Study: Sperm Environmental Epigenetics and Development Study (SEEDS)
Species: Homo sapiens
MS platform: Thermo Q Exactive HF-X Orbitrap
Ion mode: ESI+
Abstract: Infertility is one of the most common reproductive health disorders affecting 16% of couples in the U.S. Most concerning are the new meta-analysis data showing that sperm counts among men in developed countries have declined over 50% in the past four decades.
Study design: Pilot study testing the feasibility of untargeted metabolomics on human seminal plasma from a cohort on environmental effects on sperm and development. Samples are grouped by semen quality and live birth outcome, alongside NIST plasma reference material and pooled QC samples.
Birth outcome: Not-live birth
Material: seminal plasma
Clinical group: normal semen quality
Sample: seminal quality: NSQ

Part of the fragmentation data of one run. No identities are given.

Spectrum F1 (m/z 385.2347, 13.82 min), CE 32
385.239, 1000;
80.947, 121;
353.203, 79;
173.048, 64;
332.673, 63;
180.899, 60;
353.044, 58;
300.694, 56

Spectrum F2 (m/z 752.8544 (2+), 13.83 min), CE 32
598.892, 1000;
439.915, 675;
599.896, 277;
757.853, 167;
440.907, 166;
711.824, 130;
453.918, 121;
552.827, 110;
291.798, 109;
405.875, 98;
600.891, 96;
380.736, 94;
131.639, 83

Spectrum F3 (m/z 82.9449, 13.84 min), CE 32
55.055, 1000;
56.050, 808

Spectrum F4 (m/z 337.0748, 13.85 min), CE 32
337.075, 1000;
218.868, 89;
202.872, 49;
220.884, 41;
308.973, 35;
127.036, 30;
208.883, 29;
290.960, 26;
322.915, 25;
308.899, 20;
258.864, 16;
190.873, 15;
219.874, 15;
201.864, 11;
84.960, 11;
80.948, 11;
139.073, 11;
129.053, 10;
248.881, 10;
67.935, 10;
216.887, 9;
145.941, 9;
291.110, 9;
305.142, 9;
319.226, 9;
156.828, 8

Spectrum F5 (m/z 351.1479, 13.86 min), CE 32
337.132, 1000;
84.960, 745;
322.957, 275;
202.873, 235;
304.943, 223;
220.885, 215;
218.868, 211;
319.121, 169;
274.978, 68;
219.873, 59;
258.864, 53;
67.935, 51;
203.882, 44;
336.933, 43;
102.970, 42;
201.866, 41;
230.867, 36;
217.861, 35;
252.155, 34;
73.065, 33;
139.015, 32;
102.950, 26

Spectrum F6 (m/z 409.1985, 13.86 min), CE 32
409.192, 1000;
80.948, 124;
113.987, 97;
149.589, 85;
173.700, 77

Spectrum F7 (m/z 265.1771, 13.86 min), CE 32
220.997, 1000;
227.952, 957;
202.986, 692;
251.009, 652;
146.976, 641;
84.960, 569;
232.999, 512;
208.885, 450;
236.955, 435;
234.959, 422;
206.868, 418;
237.907, 387;
190.985, 375;
72.937, 354;
218.870, 353;
176.901, 322;
190.874, 308;
232.940, 298;
96.939, 289;
128.966, 280;
220.951, 272;
218.918, 259

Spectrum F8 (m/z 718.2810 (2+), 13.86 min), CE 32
162.076, 1000;
286.067, 797;
447.131, 440;
268.055, 438;
144.065, 373;
142.026, 340;
571.128, 283;
487.604, 267;
732.194, 263;
126.054, 239;
124.015, 234

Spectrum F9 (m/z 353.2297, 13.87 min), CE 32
353.233, 1000;
266.984, 52;
80.948, 47;
339.141, 42;
73.065, 41;
335.222, 41;
274.979, 37;
302.765, 35;
204.877, 35;
91.011, 33

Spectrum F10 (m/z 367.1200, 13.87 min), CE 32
353.114, 1000;
335.096, 618;
80.948, 302;
295.046, 250;
267.030, 226;
333.094, 180;
309.117, 135;
277.038, 124;
95.992, 119;
311.079, 113;
335.206, 108

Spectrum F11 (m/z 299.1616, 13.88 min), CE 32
285.030, 1000;
285.138, 663;
283.049, 641;
255.862, 553;
253.854, 476;
84.960, 466;
267.019, 441;
281.049, 398;
271.859, 384;
270.816, 381;
254.859, 356;
252.895, 355;
271.793, 324

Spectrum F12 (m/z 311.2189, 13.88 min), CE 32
311.219, 1000;
293.211, 26;
84.960, 26;
218.868, 19;
80.948, 18;
225.043, 16;
296.912, 16;
208.883, 15;
107.052, 12;
96.937, 12;
146.975, 11;
220.884, 11;
241.038, 11;
282.847, 11;
190.872, 11;
294.957, 10;
176.986, 10;
82.944, 9;
265.011, 9;
72.937, 9;
266.872, 8

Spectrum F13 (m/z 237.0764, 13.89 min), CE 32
224.065, 1000;
197.928, 187;
99.081, 170;
208.070, 169;
205.991, 152;
84.960, 139;
224.959, 134;
73.046, 129;
223.947, 120;
210.935, 104;
179.917, 103;
196.919, 95;
195.915, 88;
91.056, 82;
80.947, 80;
225.039, 79;
175.968, 74;
179.962, 73;
180.926, 69;
196.960, 66;
180.959, 62

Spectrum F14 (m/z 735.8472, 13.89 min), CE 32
198.320, 1000;
58.512, 861

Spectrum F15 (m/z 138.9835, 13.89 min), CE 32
66.458, 1000

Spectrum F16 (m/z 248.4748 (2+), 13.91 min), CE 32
220.906, 1000;
202.895, 929;
188.968, 609;
170.958, 535;
202.984, 470;
99.080, 394;
220.995, 276;
184.886, 275;
174.901, 265;
216.016, 263;
80.948, 224;
156.891, 206;
227.453, 202;
58.961, 197;
152.947, 191;
206.979, 188;
185.997, 186;
159.065, 169;
90.986, 166;
84.960, 163;
234.921, 161;
192.913, 153;
189.021, 143;
76.971, 138;
220.033, 135;
128.964, 126;
158.975, 114;
72.937, 113;
188.022, 113;
139.073, 104;
216.913, 104;
220.445, 103;
163.041, 102;
90.948, 99;
217.006, 95;
227.953, 92

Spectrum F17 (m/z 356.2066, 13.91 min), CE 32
356.204, 1000;
86.097, 223;
162.112, 104;
165.093, 87;
57.071, 68;
100.998, 68;
303.038, 63;
346.920, 61;
58.065, 57

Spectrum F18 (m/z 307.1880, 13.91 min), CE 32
222.882, 1000;
202.873, 949;
80.948, 938;
84.959, 895;
220.878, 801;
278.845, 779;
204.875, 736;
218.869, 666;
206.891, 660;
260.838, 592;
219.873, 536;
203.877, 512;
275.169, 454;
209.937, 448;
152.835, 442

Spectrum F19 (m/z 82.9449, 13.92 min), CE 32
55.055, 1000;
56.050, 644;
82.945, 243

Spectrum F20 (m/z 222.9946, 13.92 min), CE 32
84.960, 1000;
207.032, 718;
173.049, 516;
213.010, 447;
209.016, 438;
208.976, 297;
164.990, 192;
195.000, 173;
182.999, 171;
155.038, 143;
181.101, 138;
191.104, 124;
149.023, 124;
146.978, 124;
191.062, 114;
190.968, 90;
222.992, 86;
191.006, 81;
177.004, 79;
135.116, 74;
121.100, 74;
102.972, 72;
116.968, 71;
73.047, 71;
82.945, 65;
91.057, 53;
177.131, 50

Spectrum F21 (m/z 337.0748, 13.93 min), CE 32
337.076, 1000;
218.869, 106;
220.884, 62;
202.873, 56;
290.969, 43;
308.970, 40;
322.923, 30;
258.865, 24;
208.885, 23;
308.895, 19;
190.872, 19;
201.865, 15;
67.935, 14;
219.873, 14;
234.902, 12;
203.882, 12;
139.072, 12;
319.216, 11;
80.948, 11;
215.182, 10

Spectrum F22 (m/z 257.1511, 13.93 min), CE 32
242.934, 1000;
84.960, 707;
80.948, 400;
197.958, 344;
196.958, 230;
243.003, 205;
197.011, 191;
179.004, 184;
200.929, 172;
224.994, 144;
215.012, 137;
82.945, 133;
216.916, 123;
228.925, 123;
84.969, 108

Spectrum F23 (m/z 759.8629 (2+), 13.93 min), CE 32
598.891, 1000;
439.916, 349;
599.892, 342;
757.867, 214;
405.874, 131;
453.924, 116;
435.922, 111;
600.899, 103;
920.821, 94;
612.879, 93;
584.906, 89;
440.917, 80;
397.905, 78;
291.803, 76;
596.891, 75;
759.860, 63;
307.804, 61;
921.828, 54;
377.883, 50;
437.923, 47;
380.736, 47;
331.801, 46;
454.930, 45;
613.889, 44;
594.901, 44;
406.875, 44;
743.877, 44;
303.808, 43;
313.803, 43;
538.868, 41;
423.893, 40;
308.806, 37;
556.880, 36;
276.948, 36;
404.903, 36;
273.793, 33

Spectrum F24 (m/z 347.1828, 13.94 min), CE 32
347.183, 1000;
233.071, 67;
80.948, 55;
206.929, 37;
84.960, 35;
278.033, 28;
215.951, 28

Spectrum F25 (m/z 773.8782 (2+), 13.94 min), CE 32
598.892, 1000;
439.915, 352;
916.840, 297;
599.888, 292;
757.862, 280;
584.910, 234;
917.840, 188;
612.906, 166;
600.899, 140;
596.899, 139;
405.874, 134;
758.860, 123;
771.869, 120;
453.924, 108;
918.827, 91;
435.925, 91;
743.878, 83;
303.806, 81;
594.895, 80;
440.912, 79;
397.903, 78;
302.800, 70;
437.921, 70;
930.829, 66;
585.909, 62;
377.875, 61;
753.869, 60;
538.869, 59;
598.686, 56;
331.800, 53;
755.872, 52;
273.795, 51;
467.911, 49;
597.902, 47;
626.876, 45;
759.852, 45

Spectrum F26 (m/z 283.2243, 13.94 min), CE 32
283.222, 1000;
84.960, 823;
251.187, 448;
255.881, 414;
269.891, 393;
220.859, 228;
237.870, 213;
143.883, 198;
227.885, 186;
90.028, 182;
95.085, 182

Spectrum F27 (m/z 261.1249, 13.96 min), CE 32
261.129, 1000;
135.014, 33;
153.024, 22;
84.960, 22;
201.043, 18;
247.052, 18;
220.882, 12;
214.922, 11;
218.870, 11;
233.105, 11;
196.860, 11;
205.084, 10;
204.939, 9;
214.963, 9;
115.007, 8;
133.017, 8;
84.938, 7;
67.935, 7;
232.981, 7;
98.859, 6

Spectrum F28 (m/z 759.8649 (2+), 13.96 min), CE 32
598.891, 1000;
439.915, 406;
599.891, 310;
757.867, 233;
596.894, 175;
405.873, 124;
453.927, 120;
435.925, 120;
584.908, 112;
920.844, 101;
612.886, 96;
291.806, 81;
440.921, 81;
600.888, 77;
397.906, 76;
437.923, 75;
597.904, 74;
538.865, 56;
377.878, 53;
307.804, 52;
331.802, 50;
423.882, 47;
755.863, 46;
556.882, 44;
303.806, 44;
292.809, 43;
761.871, 40;
756.858, 39;
295.803, 39;
406.874, 38;
380.736, 38;
290.798, 37;
379.869, 36;
190.872, 36;
613.881, 35;
743.875, 35

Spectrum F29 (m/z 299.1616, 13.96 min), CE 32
299.166, 1000;
285.032, 160;
255.860, 104;
283.044, 101;
270.817, 90;
285.862, 81;
253.847, 81;
271.862, 78;
272.853, 73;
84.960, 64

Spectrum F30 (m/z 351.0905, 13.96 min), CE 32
351.091, 1000;
322.956, 469;
218.868, 465;
304.941, 424;
220.883, 344;
202.874, 336;
274.979, 142;
337.132, 128;
84.960, 121;
336.935, 98;
80.947, 91;
219.874, 81;
340.963, 78;
184.865, 77;
272.987, 75;
286.930, 68;
201.867, 63;
258.864, 62;
139.017, 53;
319.225, 52;
224.256, 52;
203.881, 46
